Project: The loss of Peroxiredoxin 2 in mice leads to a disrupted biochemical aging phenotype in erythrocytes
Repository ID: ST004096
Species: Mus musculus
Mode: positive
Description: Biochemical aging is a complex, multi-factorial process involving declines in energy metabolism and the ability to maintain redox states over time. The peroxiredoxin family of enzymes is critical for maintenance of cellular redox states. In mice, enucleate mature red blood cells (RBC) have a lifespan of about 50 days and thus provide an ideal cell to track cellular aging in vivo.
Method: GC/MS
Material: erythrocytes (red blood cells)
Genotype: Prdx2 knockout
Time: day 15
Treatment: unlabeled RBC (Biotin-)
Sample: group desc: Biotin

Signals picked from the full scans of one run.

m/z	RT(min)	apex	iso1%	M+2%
295.7	6.19	2.3e6	-	-
189.1	6.19	1.8e6	-	-
295.2	6.19	1.7e6	-	-
181.0	6.19	1.6e6	20	-
206.2	6.19	1.3e6	-	-
210.1	6.19	1.1e6	-	-
269.1	6.19	1.1e6	30	17
294.7	6.19	1.1e6	-	-
151.1	6.19	9.6e5	8	22
294.0	6.19	8.8e5	-	-
183.0	6.19	5.9e5	12	18
146.0	6.19	5.9e5	-	-
292.8	6.19	5.8e5	-	-
253.0	6.19	5.2e5	27	-
204.1	6.19	4.7e5	-	-
116.1	6.19	4.7e5	-	-
222.2	6.19	4.4e5	-	-
224.1	6.19	4.2e5	-	-
254.9	6.19	4.0e5	-	-
104.2	6.19	3.4e5	-	-
150.1	6.19	3.4e5	-	-
188.1	6.19	3.4e5	-	-
281.2	6.19	3.2e5	-	-
73.0	6.19	7.0e7	9	6
298.0	6.19	1.6e7	-	-
133.0	6.19	1.3e7	16	-
211.0	6.19	9.5e6	17	8
207.1	6.19	9.4e6	21	19
193.0	6.19	6.6e6	21	23
147.1	6.19	6.5e6	16	12
191.1	6.19	6.4e6	-	-
297.3	6.19	5.3e6	-	-
225.1	6.19	4.8e6	19	29
296.5	6.19	4.3e6	-	-
135.0	6.19	4.2e6	14	-
91.1	6.19	4.0e6	-	-
92.1	6.19	3.0e6	9	1
71.9	6.19	2.9e6	-	-
312.9	6.19	2.6e6	-	-
131.0	6.19	2.6e6	-	-
205.1	6.19	2.5e6	-	-
59.1	6.19	2.4e6	9	26
77.0	6.19	2.0e6	-	-
115.0	6.19	2.0e6	-	-
119.0	6.19	1.9e6	-	-
192.1	6.19	1.8e6	-	-
103.0	6.19	1.5e6	-	-
117.0	6.19	1.5e6	-	-
137.0	6.19	1.4e6	10	10
71.1	6.19	1.3e6	-	-
132.1	6.19	1.3e6	-	-
121.0	6.19	1.2e6	15	-
221.1	6.19	1.2e6	-	-
162.2	6.19	1.2e6	-	-
190.1	6.19	1.1e6	-	-
105.0	6.19	9.7e5	-	-
165.0	6.19	7.7e5	21	-
57.1	6.19	7.4e5	-	-
179.1	6.19	7.1e5	-	-
293.5	6.19	7.1e5	-	-
177.0	6.19	6.6e5	-	-
267.1	6.19	6.2e5	-	-
90.2	6.19	6.0e5	-	-
167.0	6.19	5.5e5	13	16
58.1	6.19	5.2e5	-	-
163.1	6.19	5.2e5	-	-
123.0	6.19	4.8e5	9	-
223.2	6.19	4.8e5	-	-
180.2	6.19	4.6e5	-	-
118.1	6.19	4.5e5	-	-
120.2	6.19	4.5e5	-	-
145.2	6.19	4.4e5	-	-
65.1	6.19	4.2e5	-	-
78.1	6.19	3.6e5	-	-
102.1	6.19	3.5e5	-	-
55.1	6.19	3.4e5	-	-
255.1	6.19	3.3e5	18	10
178.1	6.19	3.2e5	-	-
107.0	6.19	3.2e5	-	-
104.0	6.19	3.2e5	-	-
79.1	6.19	3.1e5	11	16
304.0	6.19	3.0e5	27	29
158.1	6.21	3.3e5	-	-
160.0	6.22	3.1e5	-	-
70.1	6.22	7.0e5	-	-
170.2	6.23	5.5e5	16	7
73.0	6.41	1.6e6	10	-
142.2	6.43	1.9e6	14	4
147.1	6.55	7.3e5	19	-
207.1	6.75	1.8e6	-	-
73.0	6.75	3.1e6	9	-
208.1	6.77	3.9e5	-	-
73.0	6.91	4.1e6	10	18
204.2	6.91	3.2e6	22	13
218.2	6.91	2.4e6	17	8
147.1	6.91	1.1e6	-	-
100.1	6.91	5.7e5	-	-
203.4	6.91	5.2e5	-	-
217.2	6.91	4.4e5	-	-
188.1	6.91	3.9e5	-	-
278.2	6.91	3.6e5	-	-
72.2	6.91	6.3e5	-	-
241.2	6.92	3.4e6	18	6
256.2	6.92	6.3e5	26	12
113.0	6.92	4.2e5	-	-
216.3	7.04	3.8e5	-	-
72.1	7.04	3.6e5	-	-
73.0	7.11	1.2e6	11	-
218.2	7.11	4.4e5	-	-
219.2	7.11	3.6e5	-	-
117.1	7.11	3.3e5	11	-
126.2	7.41	2.0e6	7	-
125.7	7.41	8.2e5	-	-
72.1	7.74	3.1e5	-	-
147.1	7.81	2.3e6	18	11
151.1	7.81	8.6e5	16	-
91.1	7.83	4.1e6	-	-
92.1	7.83	3.6e6	10	1
190.2	7.83	9.6e5	-	-
57.1	7.83	7.4e5	-	-
77.1	7.83	3.9e5	-	-
90.2	7.83	3.9e5	-	-
78.1	7.83	3.4e5	-	-
65.1	7.83	3.3e5	-	-
73.0	7.83	1.9e6	-	-
281.1	7.83	7.0e5	-	-
105.2	7.83	4.1e5	-	-
73.0	7.88	2.0e6	8	15
194.6	8.07	3.1e5	-	-
196.1	8.07	8.3e6	14	5
73.0	8.07	4.3e6	12	9
147.1	8.07	8.6e5	-	-
77.0	8.07	5.9e5	9	5
270.2	8.07	3.8e5	-	-
195.1	8.08	8.0e5	-	-
72.1	8.08	3.7e5	-	-
73.0	8.12	3.5e6	13	16
232.1	8.12	3.3e6	20	7
100.1	8.12	6.3e5	-	-
72.4	8.12	3.6e5	-	-
218.2	8.12	7.4e5	17	8
155.2	8.14	5.5e5	-	-
147.1	8.15	1.2e6	18	11
230.2	8.15	4.8e5	-	-
258.2	8.15	4.2e5	19	12
156.1	8.15	5.2e6	14	5
73.1	8.15	3.6e6	-	-
72.0	8.15	4.5e5	-	-
115.2	8.38	4.2e5	13	14
73.1	8.39	7.4e5	-	-
142.1	8.80	1.5e6	13	8
70.1	8.80	7.4e5	-	-
246.2	8.82	3.0e6	20	10
73.0	8.82	2.9e6	10	24
147.1	8.82	1.1e6	-	-
128.1	8.82	9.5e5	-	-
230.2	8.82	3.4e5	23	11
156.1	8.83	4.6e5	-	-
245.0	8.83	3.2e5	-	-
73.0	9.16	5.2e5	-	-
218.3	9.29	8.6e5	16	3
90.0	9.29	3.4e5	-	-
92.1	9.30	3.1e6	9	2
91.1	9.30	2.8e6	-	-
105.1	9.30	3.1e5	-	-
73.0	9.35	5.3e6	11	13
277.3	9.35	3.2e6	27	8
292.3	9.35	1.6e6	23	6
57.1	9.35	7.3e5	9	14
221.2	9.35	7.0e5	24	7
261.2	9.35	3.0e5	-	-
73.0	9.42	2.0e6	-	-
84.1	9.42	2.0e6	9	3
156.2	9.42	1.1e6	16	12
155.4	9.42	3.8e5	-	-
74.1	9.42	3.8e5	-	-
128.2	9.42	3.6e5	-	-
102.1	9.42	3.6e5	-	-
260.2	9.46	3.7e5	-	-
73.0	9.56	4.4e6	10	15
227.2	9.56	2.3e6	24	10
147.1	9.56	2.0e6	-	-
203.2	9.56	1.3e6	-	-
128.0	9.56	7.9e5	14	11
317.2	9.56	6.7e5	32	28
126.1	9.56	5.5e5	-	-
156.1	9.56	5.3e5	18	8
202.7	9.56	5.0e5	-	-
148.1	9.56	4.2e5	-	-
146.2	9.56	3.6e5	-	-
204.2	9.56	3.4e5	-	-
133.0	9.56	3.1e5	11	-
72.0	9.57	3.5e5	-	-
226.1	9.57	3.1e5	-	-
74.1	9.72	2.5e6	-	-
145.1	9.72	2.3e6	-	-
72.1	9.72	1.0e6	-	-
227.3	9.72	4.9e5	-	-
243.2	9.72	3.5e5	-	-
73.0	9.72	1.8e7	-	-
117.0	9.72	1.3e7	9	5
75.0	9.72	1.3e7	8	5
271.3	9.72	1.1e7	19	5
129.0	9.72	5.8e6	-	-
132.1	9.72	3.5e6	16	4
55.1	9.72	3.2e6	-	-
131.1	9.72	2.1e6	-	-
69.1	9.72	1.2e6	-	-
130.1	9.72	1.1e6	-	-
116.0	9.72	1.1e6	-	-
270.2	9.72	8.9e5	-	-
57.1	9.72	8.6e5	-	-
201.2	9.72	5.6e5	21	-
144.5	9.72	5.2e5	-	-
146.2	9.72	5.1e5	-	-
61.1	9.72	5.1e5	-	-
56.1	9.72	4.9e5	-	-
67.1	9.72	4.8e5	-	-
71.2	9.72	4.7e5	-	-
95.2	9.72	4.6e5	-	-
81.2	9.72	4.2e5	-	-
115.2	9.72	4.0e5	-	-
97.0	9.72	3.9e5	-	-
269.3	9.72	3.8e5	-	-
98.1	9.72	3.5e5	-	-
83.2	9.72	3.4e5	-	-
59.1	9.72	3.3e5	-	-
84.1	9.72	3.2e5	-	-
299.2	9.74	4.7e5	23	12
253.0	9.83	7.2e5	-	-
73.1	9.84	1.4e6	-	-
156.1	9.84	1.1e6	16	9
155.1	9.84	5.8e5	-	-
147.1	9.84	5.4e5	16	-
75.0	9.85	5.0e5	-	-
224.1	10.03	3.5e5	-	-
218.1	10.03	2.0e7	19	9
73.0	10.03	1.9e7	9	10
226.1	10.03	8.7e6	21	-
147.1	10.03	4.0e6	15	10
228.1	10.03	3.0e6	20	5
217.1	10.03	2.8e6	-	-
100.1	10.03	2.0e6	-	-
72.1	10.03	1.1e6	-	-
300.2	10.03	1.1e6	25	-
125.0	10.03	8.8e5	16	-
225.1	10.03	7.3e5	-	-
133.0	10.03	6.6e5	11	6
216.3	10.03	6.5e5	-	-
302.1	10.03	4.9e5	27	15
59.1	10.03	4.7e5	-	-
131.1	10.03	4.4e5	-	-
132.1	10.03	4.3e5	-	-
130.1	10.03	4.3e5	-	-
146.0	10.03	4.2e5	-	-
103.1	10.03	4.2e5	13	15
101.1	10.03	4.0e5	-	-
127.0	10.03	3.1e5	-	-
72.6	10.11	4.5e5	-	-
257.3	10.11	3.3e5	-	-
73.1	10.12	1.1e6	8	-
142.2	10.12	4.2e5	14	16
73.1	10.17	4.4e5	-	-
147.1	10.51	5.4e5	-	-
73.0	10.51	2.5e6	10	-
188.2	10.51	4.1e5	-	-
90.3	10.60	3.6e5	-	-
92.1	10.60	3.7e6	7	1
91.1	10.60	3.0e6	-	-
246.3	10.60	4.8e5	28	-
57.1	10.60	4.5e5	9	7
133.1	10.60	3.5e5	-	-
206.8	10.61	3.3e5	-	-
73.0	10.73	2.9e6	12	9
174.1	10.73	1.9e6	17	10
317.3	10.73	1.3e6	27	17
230.2	10.73	4.5e5	26	-
146.7	10.73	3.1e5	-	-
72.2	10.73	3.0e5	-	-
156.2	10.74	9.0e5	14	12
128.1	10.74	5.8e5	-	-
147.2	10.74	5.5e5	18	12
206.6	10.77	3.3e5	-	-
313.3	11.36	2.0e6	24	6
116.4	11.36	5.8e5	-	-
72.5	11.36	3.9e5	-	-
73.0	11.36	3.4e6	11	-
117.0	11.36	2.3e6	12	5
75.0	11.36	1.8e6	10	7
129.1	11.36	9.3e5	-	-
132.0	11.36	7.6e5	-	-
145.1	11.36	7.5e5	19	-
55.1	11.36	6.2e5	-	-
131.1	11.36	3.3e5	-	-
72.0	11.36	3.2e5	-	-
57.1	11.36	3.1e5	-	-
73.0	11.54	6.1e5	-	-
217.2	11.54	3.6e5	20	13
274.3	11.62	9.3e5	19	8
57.1	11.62	6.0e5	-	-
90.1	11.62	3.2e5	-	-
92.1	11.62	4.8e6	11	1
91.1	11.62	3.7e6	-	-
105.1	11.62	4.3e5	-	-
55.1	11.62	4.2e5	-	-
299.1	11.92	3.6e5	27	-
299.1	12.01	3.9e5	31	17
73.1	12.02	1.3e6	-	-
147.1	12.02	4.5e5	16	-
75.0	12.06	8.3e5	-	-
117.1	12.06	4.9e5	16	11
129.0	12.06	4.5e5	16	22
55.1	12.06	3.9e5	-	-
339.3	12.07	3.1e5	28	14
340.9	12.15	3.1e5	-	-
73.0	12.15	2.4e6	-	-
75.0	12.15	1.3e6	9	12
117.1	12.15	1.2e6	13	7
341.4	12.15	1.1e6	19	11
129.0	12.15	7.1e5	-	-
132.1	12.15	5.8e5	-	-
116.3	12.15	3.9e5	-	-
131.1	12.15	3.8e5	-	-
74.1	12.15	3.6e5	-	-
145.2	12.15	3.6e5	-	-
55.2	12.16	4.1e5	-	-
92.1	12.41	4.3e6	9	2
91.1	12.41	2.8e6	-	-
302.4	12.41	9.3e5	23	-
133.1	12.41	4.8e5	-	-
57.1	12.41	4.3e5	10	-
90.3	12.41	3.6e5	-	-
105.1	12.41	3.5e5	-	-
55.1	12.41	3.4e5	-	-
73.1	12.59	9.2e5	-	-
75.1	12.59	6.2e5	13	-
79.0	12.59	4.3e5	-	-
67.1	12.59	3.3e5	-	-
92.1	13.07	5.1e6	7	2
91.1	13.07	3.6e6	-	-
57.1	13.07	6.6e5	9	-
330.4	13.07	5.1e5	37	-
55.1	13.07	4.3e5	-	-
133.2	13.07	4.1e5	-	-
105.1	13.07	3.4e5	-	-
104.1	13.07	3.2e5	-	-
149.1	13.11	3.5e5	13	-
73.0	13.37	1.5e6	9	-
206.7	13.44	4.8e5	-	-
203.2	13.61	4.1e5	16	17
280.8	14.12	3.1e5	-	-
72.5	14.18	3.8e5	-	-
206.3	14.32	3.1e5	-	-
315.1	14.40	3.7e5	24	14
72.4	14.42	3.3e5	-	-
206.6	14.43	7.2e5	-	-
281.3	14.51	6.6e5	-	-
133.1	14.65	6.1e5	-	-
449.4	14.71	4.7e5	28	-
372.3	14.71	3.2e5	-	-
333.4	14.71	2.5e6	29	5
374.5	14.71	2.2e6	33	5
359.4	14.71	2.0e6	24	-
125.1	14.71	1.4e6	-	-
373.4	14.71	1.4e6	-	-
76.1	14.71	1.3e6	-	-
150.2	14.71	9.0e5	-	-
261.3	14.71	8.7e5	26	7
332.4	14.71	8.6e5	-	-
126.2	14.71	7.2e5	-	-
164.2	14.71	7.1e5	-	-
166.2	14.71	7.1e5	-	-
220.3	14.71	5.1e5	-	-
358.4	14.71	5.0e5	-	-
152.2	14.71	4.9e5	-	-
138.2	14.71	4.2e5	-	-
464.4	14.71	4.1e5	41	15
343.2	14.71	4.0e5	37	-
86.1	14.71	3.5e5	-	-
151.2	14.71	1.2e6	-	-
124.2	14.71	1.0e6	-	-
165.2	14.71	9.0e5	-	-
206.3	14.71	8.7e5	-	-
113.1	14.71	8.0e5	-	-
260.3	14.71	7.4e5	-	-
179.2	14.71	7.2e5	-	-
221.2	14.71	6.9e5	25	19
153.2	14.71	6.3e5	-	-
99.1	14.71	6.0e5	-	-
139.2	14.71	5.9e5	-	-
167.2	14.71	5.4e5	-	-
112.2	14.71	5.0e5	-	-
190.3	14.71	4.7e5	-	-
234.3	14.71	4.2e5	-	-
98.1	14.71	4.1e5	-	-
90.5	14.71	3.3e5	-	-
80.1	14.72	8.7e5	-	-
194.3	14.72	3.9e5	-	-
329.4	14.72	1.6e7	25	4
368.4	14.72	8.4e6	31	5
